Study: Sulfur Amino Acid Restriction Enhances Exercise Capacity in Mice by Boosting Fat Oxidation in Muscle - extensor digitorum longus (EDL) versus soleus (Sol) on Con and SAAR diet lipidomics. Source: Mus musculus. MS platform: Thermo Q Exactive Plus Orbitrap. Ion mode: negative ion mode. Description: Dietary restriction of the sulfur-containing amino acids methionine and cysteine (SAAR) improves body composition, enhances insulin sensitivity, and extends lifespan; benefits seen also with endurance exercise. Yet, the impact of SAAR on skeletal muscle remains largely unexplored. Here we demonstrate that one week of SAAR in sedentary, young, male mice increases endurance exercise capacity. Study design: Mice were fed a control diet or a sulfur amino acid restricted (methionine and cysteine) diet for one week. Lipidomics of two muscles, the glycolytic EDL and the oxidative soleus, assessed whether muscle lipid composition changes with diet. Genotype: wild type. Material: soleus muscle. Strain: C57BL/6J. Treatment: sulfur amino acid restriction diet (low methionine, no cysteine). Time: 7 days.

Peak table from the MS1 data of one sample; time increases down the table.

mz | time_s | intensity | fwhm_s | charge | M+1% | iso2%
640.284 | 380 | 3.0e5 | 38 | - | - | -
667.318 | 380 | 2.9e5 | 24 | - | - | -
494.224 | 380 | 2.3e5 | 14 | - | - | -
397.128 | 380 | 2.2e5 | 6 | - | - | -
609.277 | 380 | 1.7e5 | 13 | - | - | -
598.273 | 380 | 1.7e5 | 15 | - | - | -
467.171 | 380 | 1.5e5 | 7 | - | - | -
552.230 | 380 | 1.4e5 | 13 | - | - | -
609.313 | 381 | 3.9e5 | 41 | - | - | -
687.301 | 381 | 3.5e5 | 22 | - | - | -
498.220 | 381 | 2.9e5 | 13 | - | - | -
419.193 | 381 | 2.5e5 | 15 | - | - | -
673.324 | 381 | 2.4e5 | 14 | - | - | -
685.330 | 381 | 2.1e5 | 13 | - | - | -
527.248 | 381 | 1.5e5 | 14 | - | - | -
613.265 | 382 | 5.4e5 | 27 | 1 | 37 | -
357.192 | 382 | 4.7e5 | 31 | - | - | -
477.199 | 382 | 3.8e5 | 10 | - | - | -
711.381 | 382 | 3.6e5 | 21 | - | - | -
642.299 | 382 | 3.5e5 | 36 | - | - | -
599.287 | 382 | 3.3e5 | 29 | - | - | -
647.269 | 382 | 3.2e5 | 10 | - | - | -
268.192 | 382 | 3.0e5 | 6 | - | - | -
951.466 | 382 | 2.5e5 | 6 | - | - | -
495.246 | 382 | 2.4e5 | 6 | - | - | -
389.182 | 382 | 2.3e5 | 54 | - | - | -
543.241 | 382 | 2.2e5 | 18 | - | - | -
643.275 | 382 | 2.1e5 | 13 | - | - | -
473.198 | 382 | 2.1e5 | 11 | - | - | -
629.286 | 382 | 1.7e5 | 6 | - | - | -
387.167 | 382 | 1.6e5 | 10 | - | - | -
511.197 | 382 | 1.5e5 | 11 | - | - | -
556.263 | 382 | 1.4e5 | 6 | - | - | -
611.293 | 384 | 5.6e5 | 11 | - | - | -
637.344 | 384 | 5.1e5 | 21 | 1 | 39 | -
535.241 | 384 | 4.2e5 | 20 | - | - | -
579.267 | 384 | 2.9e5 | 39 | - | - | -
221.082 | 384 | 2.8e5 | 27 | - | - | -
287.187 | 384 | 2.3e5 | 24 | - | - | -
473.986 | 385 | 4.9e5 | 8 | - | - | -
475.983 | 385 | 4.2e5 | 8 | - | - | -
427.234 | 385 | 3.9e5 | 28 | - | - | -
792.350 | 385 | 3.9e5 | 8 | - | - | -
839.368 | 385 | 3.8e5 | 7 | - | - | -
783.403 | 385 | 3.7e5 | 25 | - | - | -
593.318 | 385 | 3.4e5 | 32 | - | - | -
600.251 | 385 | 3.3e5 | 33 | - | - | -
429.214 | 385 | 3.0e5 | 35 | - | - | -
508.010 | 385 | 2.8e5 | 6 | - | - | -
635.291 | 385 | 2.7e5 | 29 | - | - | -
327.182 | 385 | 2.6e5 | 45 | - | - | -
337.239 | 385 | 2.4e5 | 8 | - | - | -
435.261 | 385 | 2.1e5 | 7 | - | - | -
559.253 | 385 | 2.1e5 | 18 | - | - | -
719.350 | 385 | 1.6e5 | 8 | - | - | -
709.366 | 387 | 6.1e5 | 22 | 1 | 36 | -
325.202 | 387 | 6.1e5 | 56 | - | - | -
285.171 | 387 | 5.5e5 | 34 | - | - | -
477.271 | 387 | 4.4e5 | 28 | - | - | -
536.280 | 387 | 3.5e5 | 28 | - | - | -
459.225 | 387 | 3.5e5 | 32 | - | - | -
341.161 | 387 | 3.0e5 | 34 | - | - | -
506.012 | 387 | 2.8e5 | 6 | - | - | -
561.255 | 387 | 2.8e5 | 28 | - | - | -
745.342 | 387 | 2.8e5 | 18 | - | - | -
569.239 | 387 | 2.3e5 | 24 | - | - | -
415.198 | 387 | 2.2e5 | 64 | - | - | -
575.230 | 387 | 2.2e5 | 6 | - | - | -
329.161 | 387 | 2.1e5 | 24 | - | - | -
431.194 | 387 | 2.0e5 | 18 | - | - | -
317.161 | 387 | 1.9e5 | 21 | - | - | -
861.434 | 388 | 6.0e5 | 11 | 1 | 47 | -
227.129 | 388 | 5.6e5 | 28 | - | - | -
593.282 | 388 | 5.1e5 | 29 | - | - | -
507.281 | 388 | 4.3e5 | 25 | - | - | -
473.276 | 388 | 3.7e5 | 39 | - | - | -
585.311 | 388 | 3.5e5 | 6 | - | - | -
523.234 | 388 | 3.3e5 | 34 | - | - | -
575.271 | 388 | 3.0e5 | 31 | - | - | -
529.242 | 388 | 3.0e5 | 17 | - | - | -
626.305 | 388 | 2.6e5 | 18 | - | - | -
621.350 | 388 | 2.5e5 | 31 | - | - | -
677.375 | 388 | 2.2e5 | 11 | - | - | -
542.246 | 388 | 1.9e5 | 20 | - | - | -
286.145 | 389 | 5.7e5 | 8 | - | - | -
283.155 | 389 | 5.6e5 | 28 | - | - | -
301.202 | 389 | 5.4e5 | 38 | - | - | -
519.245 | 389 | 5.3e5 | 29 | - | - | -
399.239 | 389 | 5.0e5 | 31 | - | - | -
313.202 | 389 | 5.0e5 | 38 | - | - | -
415.234 | 389 | 4.9e5 | 28 | - | - | -
742.123 | 389 | 4.8e5 | 8 | - | - | -
267.160 | 389 | 4.7e5 | 36 | - | - | -
345.228 | 389 | 4.7e5 | 11 | - | - | -
526.214 | 389 | 4.6e5 | 11 | - | - | -
671.307 | 389 | 4.6e5 | 24 | - | - | -
693.371 | 389 | 4.2e5 | 26 | - | - | -
737.323 | 389 | 4.0e5 | 10 | - | - | -
823.372 | 389 | 3.6e5 | 10 | - | - | -
597.313 | 389 | 3.2e5 | 18 | - | - | -
433.246 | 389 | 3.2e5 | 32 | - | - | -
359.208 | 389 | 3.0e5 | 32 | - | - | -
429.250 | 389 | 2.9e5 | 38 | - | - | -
795.439 | 389 | 2.5e5 | 6 | - | - | -
727.335 | 389 | 2.4e5 | 22 | - | - | -
403.234 | 389 | 2.3e5 | 17 | - | - | -
337.166 | 389 | 2.2e5 | 46 | - | - | -
343.177 | 389 | 2.2e5 | 29 | - | - | -
287.150 | 389 | 2.1e5 | 7 | - | - | -
816.160 | 389 | 2.1e5 | 6 | - | - | -
515.249 | 389 | 2.1e5 | 38 | - | - | -
367.177 | 389 | 2.0e5 | 20 | - | - | -
469.222 | 389 | 2.0e5 | 7 | - | - | -
723.345 | 389 | 2.0e5 | 22 | - | - | -
709.328 | 389 | 1.7e5 | 22 | - | - | -
597.270 | 391 | 4.9e5 | 32 | - | - | -
744.121 | 391 | 4.7e5 | 8 | - | - | -
257.140 | 391 | 4.2e5 | 34 | - | - | -
355.213 | 391 | 4.1e5 | 33 | - | - | -
785.380 | 391 | 3.6e5 | 22 | - | - | -
443.229 | 391 | 3.6e5 | 26 | - | - | -
401.219 | 391 | 3.5e5 | 25 | - | - | -
357.229 | 391 | 3.4e5 | 41 | - | - | -
355.177 | 391 | 3.2e5 | 33 | - | - | -
767.407 | 391 | 3.0e5 | 28 | - | - | -
383.208 | 391 | 2.8e5 | 38 | - | - | -
371.208 | 391 | 2.7e5 | 39 | - | - | -
333.171 | 391 | 2.5e5 | 56 | - | - | -
565.322 | 391 | 2.3e5 | 24 | - | - | -
425.219 | 391 | 2.3e5 | 46 | - | - | -
669.291 | 391 | 2.3e5 | 11 | - | - | -
531.243 | 391 | 2.2e5 | 21 | - | - | -
807.375 | 391 | 2.1e5 | 6 | - | - | -
541.224 | 391 | 1.9e5 | 14 | - | - | -
711.344 | 392 | 6.1e5 | 18 | 1 | 44 | -
351.182 | 392 | 4.6e5 | 22 | - | - | -
411.239 | 392 | 4.4e5 | 36 | - | - | -
229.181 | 392 | 4.3e5 | 29 | - | - | -
663.286 | 392 | 4.2e5 | 10 | - | - | -
473.216 | 392 | 3.9e5 | 6 | - | - | -
551.307 | 392 | 3.8e5 | 25 | - | - | -
776.356 | 392 | 3.5e5 | 10 | - | - | -
267.124 | 392 | 3.4e5 | 25 | - | - | -
455.188 | 392 | 3.0e5 | 17 | - | - | -
653.299 | 392 | 2.7e5 | 36 | - | - | -
491.287 | 392 | 2.4e5 | 39 | - | - | -
767.371 | 392 | 2.4e5 | 39 | - | - | -
224.028 | 394 | 5.8e5 | 7 | - | - | -
323.150 | 394 | 4.8e5 | 25 | - | - | -
225.025 | 394 | 4.2e5 | 7 | - | - | -
265.108 | 394 | 3.7e5 | 14 | - | - | -
321.171 | 394 | 3.3e5 | 42 | - | - | -
547.311 | 394 | 3.2e5 | 31 | - | - | -
721.402 | 394 | 3.1e5 | 21 | - | - | -
566.246 | 394 | 2.9e5 | 27 | - | - | -
707.350 | 394 | 2.7e5 | 36 | - | - | -
485.239 | 394 | 2.6e5 | 32 | - | - | -
991.497 | 394 | 2.5e5 | 8 | - | - | -
417.250 | 394 | 2.4e5 | 32 | - | - | -
603.338 | 394 | 2.2e5 | 36 | - | - | -
401.255 | 394 | 1.9e5 | 46 | - | - | -
385.188 | 394 | 1.8e5 | 24 | - | - | -
670.084 | 395 | 5.7e5 | 10 | - | - | -
275.165 | 395 | 5.3e5 | 11 | - | - | -
668.086 | 395 | 5.2e5 | 13 | - | - | -
425.159 | 395 | 5.1e5 | 11 | - | - | -
523.276 | 395 | 5.0e5 | 21 | - | - | -
383.172 | 395 | 4.3e5 | 7 | - | - | -
237.113 | 395 | 3.1e5 | 8 | - | - | -
761.398 | 395 | 2.8e5 | 7 | - | - | -
219.103 | 395 | 2.8e5 | 6 | - | - | -
479.251 | 395 | 2.5e5 | 11 | - | - | -
270.179 | 395 | 2.2e5 | 24 | - | - | -
455.206 | 395 | 2.2e5 | 11 | - | - | -
733.344 | 396 | 5.9e5 | 11 | - | - | -
297.153 | 396 | 5.4e5 | 8 | - | - | -
459.261 | 396 | 5.2e5 | 28 | - | - | -
755.407 | 396 | 4.1e5 | 24 | - | - | -
236.106 | 396 | 3.9e5 | 6 | - | - | -
693.334 | 396 | 3.6e5 | 29 | - | - | -
419.230 | 396 | 3.4e5 | 19 | - | - | -
409.223 | 396 | 3.3e5 | 33 | - | - | -
457.281 | 396 | 2.8e5 | 35 | - | - | -
381.193 | 396 | 2.8e5 | 38 | - | - | -
293.140 | 396 | 2.7e5 | 24 | - | - | -
793.386 | 396 | 2.6e5 | 24 | - | - | -
249.113 | 396 | 2.6e5 | 25 | - | - | -
379.177 | 396 | 2.5e5 | 21 | - | - | -
395.208 | 396 | 2.5e5 | 33 | - | - | -
529.302 | 396 | 2.4e5 | 33 | - | - | -
455.229 | 396 | 2.1e5 | 41 | - | - | -
773.373 | 396 | 2.0e5 | 18 | - | - | -
697.328 | 398 | 5.8e5 | 15 | 1 | 52 | -
747.320 | 398 | 5.5e5 | 10 | - | - | -
295.192 | 398 | 5.3e5 | 27 | - | - | -
341.197 | 398 | 4.9e5 | 36 | - | - | -
339.218 | 398 | 4.9e5 | 53 | - | - | -
495.281 | 398 | 4.8e5 | 14 | - | - | -
661.304 | 398 | 4.6e5 | 15 | - | - | -
265.181 | 398 | 4.5e5 | 18 | - | - | -
445.245 | 398 | 4.4e5 | 31 | - | - | -
529.264 | 398 | 3.9e5 | 28 | - | - | -
449.240 | 398 | 3.8e5 | 17 | - | - | -
879.398 | 398 | 3.8e5 | 11 | - | - | -
589.286 | 398 | 3.8e5 | 32 | - | - | -
699.337 | 398 | 3.7e5 | 24 | - | - | -
421.245 | 398 | 3.7e5 | 21 | - | - | -
505.230 | 398 | 3.6e5 | 36 | - | - | -
471.260 | 398 | 3.6e5 | 41 | - | - | -
313.166 | 398 | 3.6e5 | 19 | - | - | -
397.224 | 398 | 3.3e5 | 41 | - | - | -
811.434 | 398 | 3.2e5 | 29 | - | - | -
413.219 | 398 | 3.2e5 | 41 | - | - | -
503.287 | 398 | 3.1e5 | 42 | - | - | -
559.276 | 398 | 3.1e5 | 33 | - | - | -
385.224 | 398 | 3.0e5 | 32 | - | - | -
639.284 | 398 | 3.0e5 | 14 | - | - | -
443.266 | 398 | 3.0e5 | 35 | - | - | -
638.311 | 398 | 3.0e5 | 32 | - | - | -
399.203 | 398 | 2.9e5 | 41 | - | - | -
543.281 | 398 | 2.6e5 | 33 | - | - | -
465.190 | 398 | 2.6e5 | 29 | - | - | -
716.336 | 398 | 2.5e5 | 43 | - | - | -
975.502 | 398 | 2.5e5 | 10 | - | - | -
771.360 | 398 | 2.3e5 | 28 | - | - | -
271.155 | 398 | 2.2e5 | 56 | - | - | -
437.195 | 398 | 2.1e5 | 10 | - | - | -
749.398 | 398 | 2.1e5 | 13 | - | - | -
499.255 | 398 | 2.0e5 | 28 | - | - | -
717.345 | 398 | 2.0e5 | 8 | - | - | -
901.465 | 399 | 5.0e5 | 14 | 1 | 46 | -
612.289 | 399 | 4.6e5 | 31 | - | - | -
545.296 | 399 | 4.5e5 | 31 | - | - | -
501.271 | 399 | 4.3e5 | 35 | - | - | -
603.301 | 399 | 4.3e5 | 29 | - | - | -
619.296 | 399 | 4.3e5 | 29 | - | - | -
619.334 | 399 | 4.2e5 | 31 | - | - | -
647.329 | 399 | 4.1e5 | 31 | - | - | -
545.259 | 399 | 4.1e5 | 24 | - | - | -
301.166 | 399 | 4.0e5 | 19 | - | - | -
315.182 | 399 | 4.0e5 | 29 | - | - | -
587.306 | 399 | 4.0e5 | 28 | - | - | -
686.325 | 399 | 3.9e5 | 29 | - | - | -
677.340 | 399 | 3.9e5 | 31 | - | - | -
751.376 | 399 | 3.9e5 | 32 | - | - | -
457.245 | 399 | 3.8e5 | 36 | - | - | -
721.365 | 399 | 3.8e5 | 42 | - | - | -
525.212 | 399 | 3.7e5 | 13 | - | - | -
596.047 | 399 | 3.4e5 | 6 | - | - | -
517.302 | 399 | 3.4e5 | 35 | - | - | -
735.343 | 399 | 3.3e5 | 28 | - | - | -
605.281 | 399 | 3.3e5 | 33 | - | - | -
455.266 | 399 | 3.2e5 | 35 | - | - | -
735.381 | 399 | 3.1e5 | 28 | - | - | -
700.304 | 399 | 3.1e5 | 17 | - | - | -
679.318 | 399 | 3.1e5 | 35 | - | - | -
691.356 | 399 | 3.0e5 | 29 | - | - | -
661.345 | 399 | 2.9e5 | 35 | - | - | -
649.308 | 399 | 2.8e5 | 33 | - | - | -
765.392 | 399 | 2.3e5 | 31 | - | - | -
675.361 | 399 | 2.3e5 | 14 | - | - | -
471.224 | 399 | 2.2e5 | 28 | - | - | -
753.354 | 399 | 2.2e5 | 20 | - | - | -
832.382 | 399 | 2.2e5 | 11 | - | - | -
670.334 | 399 | 2.1e5 | 43 | - | - | -
703.355 | 399 | 2.0e5 | 14 | - | - | -
329.197 | 399 | 2.0e5 | 29 | - | - | -
713.317 | 399 | 1.9e5 | 20 | - | - | -
719.386 | 399 | 1.9e5 | 24 | - | - | -
681.370 | 401 | 6.2e5 | 26 | 1 | 33 | -
641.296 | 401 | 6.0e5 | 26 | - | - | -
663.360 | 401 | 5.6e5 | 26 | - | - | -
589.323 | 401 | 5.0e5 | 28 | - | - | -
509.216 | 401 | 5.0e5 | 24 | - | - | -
610.272 | 401 | 4.9e5 | 20 | - | - | -
737.397 | 401 | 4.8e5 | 28 | - | - | -
365.197 | 401 | 4.3e5 | 36 | - | - | -
789.368 | 401 | 4.3e5 | 22 | 1 | 49 | 46
758.346 | 401 | 4.0e5 | 17 | - | - | -
515.286 | 401 | 4.0e5 | 33 | - | - | -
663.324 | 401 | 3.9e5 | 38 | - | - | -
309.135 | 401 | 3.9e5 | 13 | - | - | -
739.375 | 401 | 3.8e5 | 31 | 1 | 54 | -
479.214 | 401 | 3.7e5 | 8 | - | - | -
633.313 | 401 | 3.5e5 | 33 | - | - | -
668.315 | 401 | 3.5e5 | 35 | - | - | -
573.291 | 401 | 3.3e5 | 33 | - | - | -
441.250 | 401 | 3.2e5 | 35 | - | - | -
559.313 | 401 | 3.1e5 | 31 | - | - | -
643.311 | 401 | 3.1e5 | 31 | - | - | -
485.276 | 401 | 3.0e5 | 35 | - | - | -
513.270 | 401 | 2.9e5 | 33 | - | - | -
883.455 | 401 | 2.8e5 | 22 | - | - | -
633.350 | 401 | 2.8e5 | 17 | - | - | -
594.050 | 401 | 2.8e5 | 6 | - | - | -
387.204 | 401 | 2.7e5 | 32 | - | - | -
825.412 | 401 | 2.6e5 | 25 | - | - | -
499.292 | 401 | 2.4e5 | 43 | - | - | -
425.255 | 401 | 2.2e5 | 35 | - | - | -
565.249 | 401 | 2.1e5 | 7 | - | - | -
497.275 | 401 | 2.0e5 | 21 | - | - | -
234.976 | 401 | 2.0e5 | 41 | - | - | -
453.250 | 401 | 2.0e5 | 21 | - | - | -
577.323 | 401 | 1.8e5 | 31 | - | - | -
513.307 | 401 | 1.8e5 | 38 | - | - | -
303.124 | 401 | 1.7e5 | 7 | - | - | -
715.332 | 402 | 5.7e5 | 22 | - | - | -
311.187 | 402 | 5.4e5 | 34 | - | - | -
649.344 | 402 | 4.4e5 | 36 | - | - | -
625.302 | 402 | 4.0e5 | 17 | - | - | -
383.244 | 402 | 3.4e5 | 64 | - | - | -
591.338 | 402 | 3.4e5 | 29 | - | - | -
363.182 | 402 | 3.2e5 | 42 | - | - | -
413.255 | 402 | 3.2e5 | 43 | - | - | -
427.270 | 402 | 2.9e5 | 48 | - | - | -
647.365 | 402 | 2.8e5 | 28 | - | - | -
863.403 | 402 | 2.8e5 | 14 | - | - | -
594.280 | 402 | 2.8e5 | 35 | - | - | -
265.850 | 402 | 2.7e5 | 10 | - | - | -
795.402 | 402 | 2.7e5 | 31 | - | - | -
617.318 | 402 | 2.6e5 | 35 | - | - | -
705.371 | 402 | 2.4e5 | 42 | - | - | -
652.322 | 402 | 2.0e5 | 20 | - | - | -
575.308 | 403 | 5.6e5 | 32 | - | - | -
367.213 | 403 | 4.0e5 | 50 | - | - | -
435.224 | 403 | 3.7e5 | 10 | - | - | -
737.360 | 403 | 3.5e5 | 33 | - | - | -
538.252 | 403 | 3.5e5 | 28 | - | - | -
263.853 | 403 | 2.8e5 | 14 | - | - | -
645.311 | 403 | 2.6e5 | 26 | - | - | -
258.819 | 403 | 2.6e5 | 13 | - | - | -
723.381 | 403 | 2.4e5 | 36 | - | - | -
665.375 | 403 | 2.4e5 | 26 | - | - | -
256.822 | 403 | 2.3e5 | 11 | - | - | -
601.321 | 403 | 2.2e5 | 17 | - | - | -
536.235 | 403 | 2.0e5 | 10 | - | - | -
787.354 | 403 | 1.8e5 | 20 | - | - | -
723.345 | 403 | 1.8e5 | 20 | - | - | -
487.292 | 403 | 1.6e5 | 29 | - | - | -
726.357 | 403 | 1.6e5 | 22 | - | - | -
323.187 | 405 | 5.7e5 | 41 | - | - | -
219.176 | 405 | 4.3e5 | 13 | - | - | -
381.229 | 405 | 4.2e5 | 31 | - | - | -
626.267 | 405 | 3.8e5 | 24 | - | - | -
349.130 | 405 | 3.6e5 | 11 | - | - | -
733.327 | 405 | 2.8e5 | 10 | - | - | -
742.351 | 405 | 2.5e5 | 28 | - | - | -
811.396 | 405 | 2.5e5 | 22 | - | - | -
809.418 | 405 | 2.4e5 | 29 | - | - | -
385.260 | 406 | 3.7e5 | 46 | - | - | -
371.244 | 406 | 3.4e5 | 32 | - | - | -
957.492 | 406 | 2.2e5 | 13 | - | - | -
329.140 | 408 | 5.1e5 | 8 | - | - | -
684.310 | 408 | 4.8e5 | 25 | 1 | 42 | -
483.296 | 408 | 1.9e5 | 41 | - | - | -
369.229 | 409 | 3.7e5 | 43 | - | - | -
415.271 | 409 | 1.9e5 | 31 | - | - | -
484.046 | 409 | 1.8e5 | 6 | - | - | -
319.155 | 409 | 1.3e5 | 31 | - | - | -
557.333 | 409 | 1.3e5 | 38 | - | - | -
315.218 | 410 | 3.6e5 | 24 | - | - | -
391.175 | 410 | 1.9e5 | 11 | - | - | -
375.181 | 412 | 5.3e5 | 25 | - | - | -
719.348 | 412 | 3.3e5 | 27 | 1 | 41 | -
233.118 | 412 | 3.1e5 | 11 | - | - | -
322.239 | 412 | 3.0e5 | 8 | - | - | -
224.028 | 412 | 2.0e5 | 14 | - | - | -
225.025 | 412 | 1.4e5 | 10 | - | - | -
615.281 | 412 | 1.4e5 | 10 | - | - | -
291.124 | 412 | 1.2e5 | 6 | - | - | -
481.281 | 412 | 1.1e5 | 35 | - | - | -
221.119 | 413 | 5.1e5 | 10 | - | - | -
277.145 | 413 | 4.9e5 | 28 | - | - | -
231.176 | 413 | 2.6e5 | 15 | - | - | -
439.270 | 413 | 2.6e5 | 28 | - | - | -
443.302 | 413 | 1.5e5 | 52 | - | - | -
522.025 | 413 | 1.5e5 | 7 | - | - | -
502.020 | 413 | 1.4e5 | 10 | - | - | -
483.260 | 413 | 1.3e5 | 21 | - | - | -
461.276 | 413 | 9.3e4 | 24 | - | - | -
251.129 | 415 | 4.6e5 | 43 | - | - | -
500.024 | 415 | 1.8e5 | 8 | - | - | -
497.313 | 415 | 1.7e5 | 45 | - | - | -
261.150 | 415 | 1.4e5 | 36 | - | - | -
377.125 | 415 | 1.1e5 | 6 | - | - | -
335.187 | 416 | 4.5e5 | 50 | - | - | -
315.161 | 416 | 3.3e5 | 15 | - | - | -
361.166 | 416 | 2.8e5 | 36 | - | - | -
363.146 | 416 | 2.3e5 | 10 | - | - | -
485.313 | 416 | 1.7e5 | 45 | - | - | -
355.193 | 416 | 1.2e5 | 15 | - | - | -
650.347 | 416 | 1.1e5 | 13 | - | - | -
239.165 | 417 | 4.2e5 | 46 | - | - | -
247.171 | 417 | 3.5e5 | 52 | - | - | -
247.134 | 417 | 2.8e5 | 10 | - | - | -
845.395 | 417 | 1.4e5 | 13 | - | - | -
267.124 | 417 | 1.2e5 | 17 | - | - | -
585.250 | 417 | 1.1e5 | 7 | - | - | -
347.187 | 419 | 5.9e5 | 52 | - | - | -
367.249 | 419 | 4.2e5 | 31 | - | - | -
